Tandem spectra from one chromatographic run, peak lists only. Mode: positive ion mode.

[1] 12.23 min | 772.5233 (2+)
> (81.0699,3)
> (86.0962,9)
> (95.0855,4)
> (120.9658,15)
> (124.9997,3)
> (164.0080,13)
> (184.0730,100)
> (463.2219,4)
> (631.5038,6)
> (729.4818,5)

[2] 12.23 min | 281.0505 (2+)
> (73.0466,2)
> (91.0573,2)
> (265.0188,2)
> (266.9985,5)
> (281.0502,11)
> (283.0298,22)
> (299.0609,100)

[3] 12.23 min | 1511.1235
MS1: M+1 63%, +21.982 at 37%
> (124.9997,6)
> (184.0730,100)
> (185.0765,6)
> (760.5776,2)
> (761.5774,1)

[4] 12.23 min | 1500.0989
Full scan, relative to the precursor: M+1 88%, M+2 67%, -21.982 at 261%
> (135.1167,4)
> (144.1491,4)
> (146.9814,98)
> (184.0732,15)
> (577.5161,39)
> (599.4990,91)
> (723.4916,79)
> (724.4858,4)
> (782.5655,100)
> (1377.1102,4)

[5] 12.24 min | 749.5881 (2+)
> (57.0700,2)
> (60.0808,2)
> (86.0962,9)
> (120.9658,2)
> (124.9996,2)
> (164.0084,2)
> (184.0731,100)
> (185.0767,15)
> (386.2755,2)
> (608.5064,1)

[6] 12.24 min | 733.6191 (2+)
> (60.0809,2)
> (86.0963,8)
> (124.9997,3)
> (184.0731,100)
> (185.0761,2)
> (378.2994,2)

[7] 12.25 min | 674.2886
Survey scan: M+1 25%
> (104.0499,60)
> (226.2198,71)
> (311.2569,100)
> (421.9145,63)

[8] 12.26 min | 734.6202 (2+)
> (60.0809,2)
> (86.0963,8)
> (124.9996,4)
> (184.0732,100)
> (185.0767,3)

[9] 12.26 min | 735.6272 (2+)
> (60.0809,2)
> (86.0963,8)
> (104.1070,1)
> (124.9996,3)
> (184.0731,100)
> (185.0767,9)

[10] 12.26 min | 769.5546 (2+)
> (57.0700,2)
> (67.0541,2)
> (81.0697,3)
> (86.0963,10)
> (95.0855,3)
> (109.1011,2)
> (124.9997,4)
> (184.0732,100)
> (185.0767,13)
> (628.5377,11)

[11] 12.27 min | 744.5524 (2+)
> (69.0699,7)
> (81.0697,7)
> (83.0854,6)
> (86.0963,7)
> (95.0853,9)
> (97.1011,4)
> (109.1009,6)
> (184.0731,100)
> (265.2509,4)
> (603.5334,25)

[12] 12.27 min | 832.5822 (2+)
> (67.0540,5)
> (81.0698,6)
> (86.0962,40)
> (95.0853,9)
> (109.1009,5)
> (146.9815,100)
> (184.0727,14)
> (627.5341,14)
> (649.5145,69)
> (773.4995,9)

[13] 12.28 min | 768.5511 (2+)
> (57.0701,4)
> (67.0542,4)
> (81.0697,5)
> (86.0963,8)
> (93.0698,4)
> (95.0855,5)
> (109.1011,4)
> (124.9996,4)
> (184.0731,100)
> (627.5325,18)

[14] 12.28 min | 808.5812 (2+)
> (81.0699,6)
> (86.0963,37)
> (95.0852,9)
> (97.1012,5)
> (146.9815,100)
> (184.0731,47)
> (467.2540,5)
> (603.5336,18)
> (625.5154,47)
> (749.5027,8)

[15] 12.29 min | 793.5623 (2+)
> (57.0701,13)
> (71.0855,10)
> (81.0697,12)
> (86.0962,10)
> (95.0853,16)
> (97.1010,10)
> (109.1011,10)
> (184.0731,100)
> (185.0763,12)
> (605.5490,44)

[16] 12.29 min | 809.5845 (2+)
> (69.0699,6)
> (83.0853,6)
> (86.0963,31)
> (95.0855,8)
> (146.9815,100)
> (147.9851,7)
> (184.0729,44)
> (604.5375,18)
> (626.5188,43)
> (750.5035,8)

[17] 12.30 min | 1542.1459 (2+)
> (577.5176,26)
> (599.5000,65)
> (600.5010,2)
> (723.4919,56)
> (724.4945,3)
> (782.5658,100)
> (783.5687,3)
> (1542.1464,4)
> (2250.3418,2)
> (2669.0840,2)

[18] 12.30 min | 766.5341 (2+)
> (69.0699,11)
> (81.0697,12)
> (83.0854,13)
> (95.0855,16)
> (109.1010,10)
> (120.9659,96)
> (164.0081,100)
> (184.0732,68)
> (603.5327,36)
> (625.5153,44)

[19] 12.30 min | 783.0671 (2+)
> (57.0702,4)
> (67.0539,4)
> (81.0698,4)
> (86.0963,25)
> (95.0855,4)
> (146.9816,100)
> (577.5167,13)
> (599.5010,30)
> (600.5010,10)
> (723.4910,5)

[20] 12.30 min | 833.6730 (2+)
> (58.0652,4)
> (59.0730,2)
> (74.0963,100)
> (86.0962,11)
> (146.9814,25)
> (184.0733,7)
> (628.5378,2)
> (649.5156,2)
> (650.5186,16)
> (774.5048,3)

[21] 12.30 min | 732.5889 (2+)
> (60.0808,2)
> (86.0963,8)
> (104.1069,1)
> (124.9996,3)
> (184.0731,100)

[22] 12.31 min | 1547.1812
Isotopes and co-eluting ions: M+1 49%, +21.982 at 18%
> (124.9996,7)
> (146.9816,1)
> (184.0731,100)
> (185.0765,6)
> (198.0891,2)
> (760.5843,1)
> (761.5920,1)
> (786.6002,1)
> (787.5988,1)

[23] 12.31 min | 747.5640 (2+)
> (67.0542,20)
> (69.0698,35)
> (81.0698,35)
> (83.0854,26)
> (95.0853,41)
> (97.1010,24)
> (109.1012,22)
> (184.0731,100)
> (604.5378,92)
> (606.5466,49)

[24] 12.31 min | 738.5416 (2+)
> (67.0542,47)
> (81.0698,48)
> (91.0541,46)
> (93.0698,51)
> (95.0854,49)
> (118.0497,71)
> (119.0853,45)
> (280.2993,53)
> (361.2724,100)
> (378.2760,55)

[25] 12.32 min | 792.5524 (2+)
> (57.0700,11)
> (67.0541,8)
> (71.0854,9)
> (79.0541,9)
> (81.0698,13)
> (86.0963,10)
> (91.0541,12)
> (95.0854,15)
> (184.0731,100)
> (651.5320,38)

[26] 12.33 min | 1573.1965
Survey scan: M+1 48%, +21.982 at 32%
> (124.9996,5)
> (146.9816,2)
> (184.0730,100)
> (185.0766,6)
> (198.0888,2)
> (786.5964,3)
> (787.6035,3)

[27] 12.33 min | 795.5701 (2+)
> (60.0807,2)
> (81.0696,1)
> (86.0962,10)
> (95.0852,2)
> (104.1066,2)
> (124.9998,4)
> (146.9814,7)
> (184.0730,100)
> (185.0764,13)
> (652.5344,3)

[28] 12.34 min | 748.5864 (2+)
> (60.0808,2)
> (69.0698,1)
> (81.0697,2)
> (86.0964,8)
> (95.0853,2)
> (125.0001,3)
> (184.0731,100)
> (385.2739,1)
> (605.5385,4)
> (607.5469,1)

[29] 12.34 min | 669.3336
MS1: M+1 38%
> (68.0168,42)
> (83.0853,52)
> (95.0854,100)
> (171.0148,59)
> (306.7682,55)
> (311.2941,64)
> (475.7673,69)

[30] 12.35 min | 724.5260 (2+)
> (67.0542,42)
> (79.0542,30)
> (81.0697,51)
> (91.0540,40)
> (93.0697,43)
> (95.0855,36)
> (119.0855,39)
> (266.2836,56)
> (361.2727,100)
> (364.2591,70)

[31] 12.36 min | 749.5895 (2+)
> (81.0697,2)
> (83.0853,2)
> (86.0962,8)
> (87.0996,2)
> (120.9659,4)
> (124.9995,4)
> (164.0080,3)
> (184.0731,100)
> (185.0769,14)
> (606.5425,3)

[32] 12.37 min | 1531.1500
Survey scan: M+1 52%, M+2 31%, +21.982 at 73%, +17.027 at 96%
> (124.9996,6)
> (184.0730,100)
> (185.0768,5)
> (786.5939,2)
> (787.6018,3)

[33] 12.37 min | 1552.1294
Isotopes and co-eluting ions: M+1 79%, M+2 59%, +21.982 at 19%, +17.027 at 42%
> (146.9815,61)
> (184.0729,42)
> (389.3999,3)
> (432.2025,3)
> (467.2553,5)
> (603.5324,31)
> (625.5150,100)
> (749.5076,69)
> (808.5791,64)
> (1290.1542,4)

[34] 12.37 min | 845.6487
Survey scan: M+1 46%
> (86.0961,5)
> (104.1062,1)
> (124.9995,2)
> (184.0731,100)
> (475.3434,1)
> (586.0445,1)
> (657.5716,1)
> (660.5967,1)
> (703.5439,1)
> (786.5958,2)

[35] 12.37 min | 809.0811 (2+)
> (69.0698,5)
> (86.0962,30)
> (95.0855,8)
> (97.1010,6)
> (135.1174,5)
> (146.9815,100)
> (603.5327,14)
> (625.5156,30)
> (626.5199,6)
> (749.4998,6)

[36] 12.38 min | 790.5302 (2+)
> (86.0962,14)
> (95.0852,9)
> (120.9658,36)
> (164.0079,35)
> (184.0730,100)
> (185.0765,33)
> (186.0776,31)
> (605.5488,12)
> (627.5336,8)
> (649.5148,38)

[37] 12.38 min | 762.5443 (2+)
> (60.0809,2)
> (86.0963,9)
> (87.0996,2)
> (93.0696,1)
> (124.9994,4)
> (184.0731,100)
> (185.0767,24)
> (186.0777,9)
> (385.2739,2)

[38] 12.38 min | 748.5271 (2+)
> (60.0809,2)
> (81.0697,2)
> (83.0854,2)
> (86.0962,7)
> (95.0853,3)
> (120.9658,4)
> (124.9997,3)
> (164.0076,3)
> (184.0730,100)
> (605.5392,5)

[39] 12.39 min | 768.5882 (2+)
> (57.0700,38)
> (67.0542,23)
> (71.0854,30)
> (81.0697,32)
> (85.1009,21)
> (91.0540,24)
> (95.0853,37)
> (184.0730,37)
> (341.3040,100)
> (627.5326,73)

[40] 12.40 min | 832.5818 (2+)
> (71.0854,7)
> (86.0962,49)
> (91.0541,6)
> (95.0852,7)
> (146.9814,100)
> (184.0728,5)
> (341.3026,11)
> (627.5326,10)
> (649.5145,87)
> (773.5095,11)

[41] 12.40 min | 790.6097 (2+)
> (86.0962,12)
> (120.9659,83)
> (164.0079,89)
> (184.0731,79)
> (185.0769,23)
> (186.0775,21)
> (341.3043,20)
> (605.5505,12)
> (627.5302,15)
> (649.5148,100)

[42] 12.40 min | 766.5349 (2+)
> (69.0698,11)
> (81.0698,12)
> (83.0853,10)
> (95.0854,14)
> (97.1010,9)
> (120.9659,97)
> (121.1010,8)
> (164.0080,100)
> (603.5336,40)
> (625.5146,52)

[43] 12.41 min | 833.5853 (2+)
> (71.0855,7)
> (74.0963,23)
> (86.0963,41)
> (146.9815,100)
> (184.0728,18)
> (341.3036,6)
> (628.5344,9)
> (649.5182,11)
> (650.5177,82)
> (774.5093,13)

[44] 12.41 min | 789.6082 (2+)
> (60.0808,2)
> (86.0963,8)
> (87.0995,2)
> (124.9995,4)
> (184.0731,100)
> (185.0766,30)
> (186.0775,20)
> (187.0810,2)

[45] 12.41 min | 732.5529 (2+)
> (69.0697,2)
> (81.0696,2)
> (83.0854,2)
> (86.0963,7)
> (95.0853,3)
> (97.1013,2)
> (109.1009,1)
> (124.9996,3)
> (184.0730,100)
> (591.5320,12)

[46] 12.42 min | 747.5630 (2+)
> (67.0542,15)
> (69.0699,21)
> (81.0697,28)
> (83.0854,20)
> (95.0853,32)
> (97.1008,18)
> (109.1009,17)
> (184.0731,19)
> (604.5366,100)
> (606.5439,33)

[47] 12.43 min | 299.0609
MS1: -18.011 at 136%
> (73.0466,12)
> (91.0571,11)
> (163.9861,6)
> (227.0393,9)
> (248.2574,6)
> (267.0165,7)
> (268.9964,11)
> (283.0497,52)
> (285.0272,100)
> (299.0640,28)

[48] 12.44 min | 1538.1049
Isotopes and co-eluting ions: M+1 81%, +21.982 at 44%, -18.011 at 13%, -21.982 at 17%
> (109.1010,5)
> (119.0853,6)
> (133.1010,6)
> (184.0729,24)
> (203.1789,7)
> (341.3040,57)
> (342.3093,9)
> (627.5331,100)
> (628.5375,27)
> (629.5420,9)

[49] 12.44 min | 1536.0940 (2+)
> (119.0853,8)
> (120.9659,8)
> (164.0075,9)
> (184.0731,57)
> (203.1790,6)
> (341.3038,49)
> (625.5110,5)
> (627.5325,100)
> (649.5147,14)
> (747.4880,7)

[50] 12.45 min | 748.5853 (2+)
> (60.0808,1)
> (81.0697,1)
> (86.0962,7)
> (95.0855,1)
> (120.9658,2)
> (124.9996,3)
> (164.0077,2)
> (184.0731,100)
> (605.5353,2)

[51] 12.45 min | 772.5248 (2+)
> (57.0701,39)
> (71.0855,39)
> (81.0697,34)
> (95.0853,44)
> (120.9658,36)
> (184.0731,93)
> (341.3033,34)
> (342.3076,61)
> (343.3101,41)
> (629.5403,100)

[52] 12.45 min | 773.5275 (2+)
> (57.0701,24)
> (67.0542,23)
> (81.0698,27)
> (95.0854,21)
> (120.9659,43)
> (164.0078,32)
> (184.0732,100)
> (342.3073,26)
> (343.3109,23)
> (630.5439,44)

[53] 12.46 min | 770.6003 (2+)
> (57.0700,40)
> (67.0543,30)
> (71.0854,32)
> (81.0698,34)
> (91.0541,30)
> (95.0854,42)
> (119.0854,26)
> (184.0730,49)
> (341.3037,100)
> (627.5331,75)

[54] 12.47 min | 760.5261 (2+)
> (60.0809,2)
> (86.0962,8)
> (124.9996,3)
> (184.0730,100)

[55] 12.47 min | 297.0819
> (73.0467,11)
> (91.0572,16)
> (207.0331,1)
> (225.0423,12)
> (227.0216,2)
> (251.0038,2)
> (265.0182,6)
> (266.9982,19)
> (281.0503,52)
> (283.0298,100)

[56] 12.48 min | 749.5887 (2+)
> (60.0810,1)
> (86.0963,8)
> (87.0995,1)
> (93.0698,1)
> (95.0855,1)
> (120.9661,3)
> (124.9997,4)
> (164.0084,2)
> (184.0732,100)
> (185.0766,14)

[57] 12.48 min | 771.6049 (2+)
> (57.0700,46)
> (71.0854,40)
> (81.0697,34)
> (85.1010,29)
> (91.0541,34)
> (95.0854,49)
> (184.0731,91)
> (341.3039,71)
> (342.3071,78)
> (628.5356,100)

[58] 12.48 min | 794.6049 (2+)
> (57.0700,7)
> (81.0697,8)
> (86.0962,9)
> (95.0853,9)
> (120.9658,7)
> (166.0148,7)
> (184.0732,100)
> (606.5535,9)
> (651.5237,10)
> (653.5482,13)

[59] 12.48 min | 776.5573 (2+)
> (67.0543,7)
> (81.0698,8)
> (86.0963,8)
> (91.0541,8)
> (93.0697,7)
> (95.0852,7)
> (184.0731,100)
> (185.0769,25)
> (186.0776,9)
> (413.3034,8)

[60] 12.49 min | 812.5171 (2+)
> (60.0808,2)
> (86.0963,9)
> (87.0996,1)
> (124.9996,4)
> (167.9795,1)
> (184.0731,100)
> (185.0766,14)
> (186.0777,6)
> (812.5086,2)

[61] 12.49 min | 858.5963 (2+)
> (67.0541,7)
> (81.0697,8)
> (86.0962,40)
> (95.0858,6)
> (121.1011,5)
> (146.9815,100)
> (622.9681,5)
> (653.5402,10)
> (675.5311,77)
> (799.5178,6)

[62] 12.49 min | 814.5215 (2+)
> (86.0963,15)
> (120.9660,7)
> (124.9373,7)
> (169.9860,13)
> (184.0732,100)
> (185.0770,22)
> (186.0777,14)
> (187.9969,6)
> (463.2213,7)
> (814.5217,21)

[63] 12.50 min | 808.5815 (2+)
> (69.0698,5)
> (81.0697,6)
> (86.0963,36)
> (95.0854,7)
> (109.1009,6)
> (146.9815,100)
> (184.0734,7)
> (603.5321,18)
> (625.5145,53)
> (749.5075,9)

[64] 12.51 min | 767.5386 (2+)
> (71.0854,11)
> (81.0698,14)
> (95.0853,20)
> (120.9659,100)
> (164.0080,99)
> (184.0731,19)
> (579.5280,10)
> (604.5374,47)
> (626.5176,65)
> (724.4897,12)

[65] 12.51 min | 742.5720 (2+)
> (57.0337,28)
> (57.0700,65)
> (71.0855,65)
> (85.1010,42)
> (86.0963,63)
> (146.9815,100)
> (184.0726,27)
> (537.5212,43)
> (559.5028,15)
> (683.4965,64)

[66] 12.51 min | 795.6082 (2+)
> (57.0701,5)
> (67.0542,7)
> (69.0700,5)
> (81.0697,9)
> (83.0854,5)
> (86.0962,9)
> (95.0854,8)
> (184.0731,100)
> (185.0770,11)
> (654.5519,17)

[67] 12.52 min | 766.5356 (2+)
> (57.0700,11)
> (81.0698,17)
> (95.0853,19)
> (109.1008,10)
> (120.9659,100)
> (164.0080,95)
> (184.0733,14)
> (603.5345,39)
> (625.5141,61)
> (723.4869,10)

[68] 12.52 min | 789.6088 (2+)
> (60.0808,1)
> (86.0963,9)
> (87.0995,2)
> (124.9995,3)
> (184.0732,100)
> (185.0767,29)
> (186.0777,20)
> (187.0811,2)

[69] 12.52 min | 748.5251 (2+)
> (81.0699,4)
> (86.0962,7)
> (95.0853,3)
> (120.9659,12)
> (164.0080,10)
> (184.0731,100)
> (279.2682,4)
> (465.2357,3)
> (607.5024,5)
> (705.4799,7)

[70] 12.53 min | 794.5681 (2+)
> (57.0700,9)
> (67.0542,9)
> (81.0697,14)
> (83.0854,9)
> (86.0962,9)
> (91.0540,9)
> (95.0853,16)
> (184.0731,100)
> (367.3200,16)
> (653.5482,30)

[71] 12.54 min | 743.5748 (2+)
> (57.0337,33)
> (57.0700,66)
> (71.0855,69)
> (85.1010,47)
> (86.0963,74)
> (87.0996,12)
> (146.9815,100)
> (538.5259,63)
> (560.5092,14)
> (684.5009,82)

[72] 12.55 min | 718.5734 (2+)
> (60.0809,2)
> (86.0963,7)
> (124.9999,3)
> (184.0730,100)
> (577.5126,2)

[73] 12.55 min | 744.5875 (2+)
> (67.0541,7)
> (81.0697,9)
> (83.0852,6)
> (86.0962,10)
> (95.0853,11)
> (97.1009,6)
> (109.1009,6)
> (121.1008,6)
> (184.0730,100)
> (603.5327,38)

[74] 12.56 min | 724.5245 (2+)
> (67.0542,22)
> (69.0697,22)
> (81.0697,24)
> (95.0854,30)
> (109.1009,21)
> (120.9659,100)
> (164.0079,91)
> (279.2674,30)
> (441.2375,21)
> (681.4818,46)

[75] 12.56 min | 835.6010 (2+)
> (81.0698,7)
> (86.0962,33)
> (95.0853,6)
> (146.9815,100)
> (184.0732,67)
> (185.0764,9)
> (630.5528,12)
> (651.5212,7)
> (652.5336,50)
> (776.5200,9)

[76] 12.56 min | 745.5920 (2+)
> (67.0543,3)
> (81.0698,4)
> (86.0962,8)
> (95.0854,5)
> (97.1010,3)
> (109.1013,3)
> (124.9996,4)
> (184.0731,100)
> (185.0766,13)
> (604.5366,17)

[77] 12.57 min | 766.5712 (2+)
> (81.0698,24)
> (86.0963,45)
> (95.0854,23)
> (120.9657,38)
> (146.9814,100)
> (164.0078,41)
> (184.0735,17)
> (279.2674,24)
> (625.5153,29)
> (707.4965,34)

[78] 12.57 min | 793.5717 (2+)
> (57.0700,25)
> (71.0854,18)
> (81.0698,27)
> (83.0853,19)
> (85.1009,18)
> (95.0853,30)
> (97.1010,18)
> (120.9658,31)
> (164.0079,19)
> (605.5488,100)

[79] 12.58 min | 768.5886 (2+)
> (57.0700,25)
> (67.0542,18)
> (71.0854,23)
> (81.0698,22)
> (85.1010,15)
> (95.0853,27)
> (119.0854,15)
> (184.0731,100)
> (341.3042,70)
> (627.5316,53)

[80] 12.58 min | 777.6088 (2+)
> (67.0542,7)
> (81.0697,7)
> (86.0962,9)
> (91.0542,6)
> (93.0695,7)
> (184.0730,100)
> (185.0766,29)
> (186.0774,20)
> (387.2868,8)
> (388.2924,8)

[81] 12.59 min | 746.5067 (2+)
> (86.0963,8)
> (124.9373,5)
> (124.9996,3)
> (167.9796,11)
> (184.0732,100)
> (185.0769,14)
> (185.9900,4)
> (186.0779,5)
> (603.5355,4)
> (746.5044,10)

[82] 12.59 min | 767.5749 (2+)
> (69.0698,14)
> (81.0697,10)
> (86.0963,34)
> (95.0853,16)
> (120.9655,15)
> (146.9815,100)
> (164.0077,11)
> (279.2685,12)
> (626.5171,11)
> (708.4993,35)

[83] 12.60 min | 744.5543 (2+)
> (60.0809,2)
> (86.0962,8)
> (124.9997,3)
> (184.0731,100)
> (603.5331,3)

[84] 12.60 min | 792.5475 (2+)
> (57.0700,22)
> (71.0854,22)
> (81.0698,26)
> (95.0855,33)
> (120.9660,100)
> (164.0081,82)
> (166.0148,28)
> (184.0736,39)
> (649.5164,34)
> (651.5287,59)

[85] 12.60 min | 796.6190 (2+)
> (69.0699,7)
> (81.0698,8)
> (83.0854,6)
> (86.0962,38)
> (95.0855,11)
> (146.9815,94)
> (184.0731,100)
> (591.5321,19)
> (613.5153,40)
> (737.5036,10)

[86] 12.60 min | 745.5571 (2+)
> (60.0808,1)
> (86.0963,8)
> (87.0997,1)
> (124.9997,3)
> (184.0730,100)
> (185.0767,13)
> (604.5371,2)

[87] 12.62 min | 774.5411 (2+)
> (60.0809,1)
> (86.0962,7)
> (124.9998,3)
> (184.0731,100)

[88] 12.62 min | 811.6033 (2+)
> (60.0808,2)
> (74.0964,2)
> (86.0962,11)
> (104.1069,1)
> (124.9998,4)
> (146.9814,2)
> (184.0731,100)
> (185.0764,10)

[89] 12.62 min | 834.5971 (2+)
> (69.0699,4)
> (81.0699,6)
> (86.0962,32)
> (95.0853,8)
> (109.1014,3)
> (146.9814,100)
> (184.0730,43)
> (629.5471,15)
> (651.5291,47)
> (775.5171,8)

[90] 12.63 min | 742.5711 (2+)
> (57.0336,32)
> (57.0700,79)
> (71.0855,73)
> (85.1010,56)
> (86.0962,72)
> (146.9816,100)
> (184.0726,23)
> (537.5234,60)
> (559.5008,21)
> (683.4945,69)

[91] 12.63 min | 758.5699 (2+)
> (69.0699,8)
> (81.0698,10)
> (83.0853,9)
> (86.0963,7)
> (95.0853,13)
> (97.1010,9)
> (109.1010,7)
> (121.1008,6)
> (184.0730,100)
> (617.5481,47)

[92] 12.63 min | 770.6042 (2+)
> (67.0542,11)
> (69.0698,9)
> (81.0698,16)
> (83.0853,10)
> (86.0963,9)
> (95.0853,19)
> (109.1010,9)
> (184.0730,100)
> (341.3044,10)
> (629.5483,40)

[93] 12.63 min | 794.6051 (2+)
> (81.0698,10)
> (83.0852,8)
> (86.0963,7)
> (95.0853,13)
> (104.1066,14)
> (109.1011,8)
> (184.0731,100)
> (367.3186,9)
> (606.5526,13)
> (653.5478,22)

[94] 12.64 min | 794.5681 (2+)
> (57.0701,7)
> (67.0542,7)
> (81.0697,11)
> (86.0962,9)
> (95.0853,11)
> (104.1067,14)
> (184.0730,100)
> (367.3186,7)
> (606.5522,11)
> (653.5491,16)

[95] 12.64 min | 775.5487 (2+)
> (60.0809,2)
> (86.0962,8)
> (87.0996,2)
> (104.1069,1)
> (120.9660,3)
> (124.9996,3)
> (164.0078,2)
> (184.0731,100)
> (185.0766,13)

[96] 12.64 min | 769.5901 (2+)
> (57.0700,59)
> (69.0698,41)
> (71.0854,42)
> (83.0854,41)
> (86.0962,69)
> (146.9815,100)
> (184.0731,75)
> (564.5432,54)
> (628.5345,38)
> (710.5157,58)

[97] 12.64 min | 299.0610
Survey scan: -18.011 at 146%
> (71.0857,6)
> (73.0468,8)
> (91.0573,11)
> (107.0408,6)
> (227.0399,7)
> (267.0179,7)
> (268.9962,14)
> (283.0489,47)
> (285.0274,100)
> (299.0630,27)

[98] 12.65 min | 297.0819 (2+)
> (73.0467,2)
> (91.0571,3)
> (225.0423,2)
> (265.0189,2)
> (266.9982,4)
> (281.0503,10)
> (283.0296,20)
> (299.0609,100)

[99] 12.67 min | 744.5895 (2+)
> (60.0810,2)
> (86.0963,8)
> (124.9995,3)
> (184.0732,100)
> (603.5333,2)

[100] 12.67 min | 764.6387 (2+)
> (58.0653,7)
> (95.0854,5)
> (144.1017,15)
> (184.0733,22)
> (185.0766,6)
> (236.1488,100)
> (387.2888,5)
> (482.3831,39)
> (500.3935,92)
> (764.6370,61)

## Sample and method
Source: Homo sapiens
Mass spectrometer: Thermo Q Exactive Orbitrap
Sample: time: 24 hours; treatment: 13C3 serine tracer; strain: A549; method: reversed phase C18, positive mode; genotype: wild type; material: lung cancer cells
Title: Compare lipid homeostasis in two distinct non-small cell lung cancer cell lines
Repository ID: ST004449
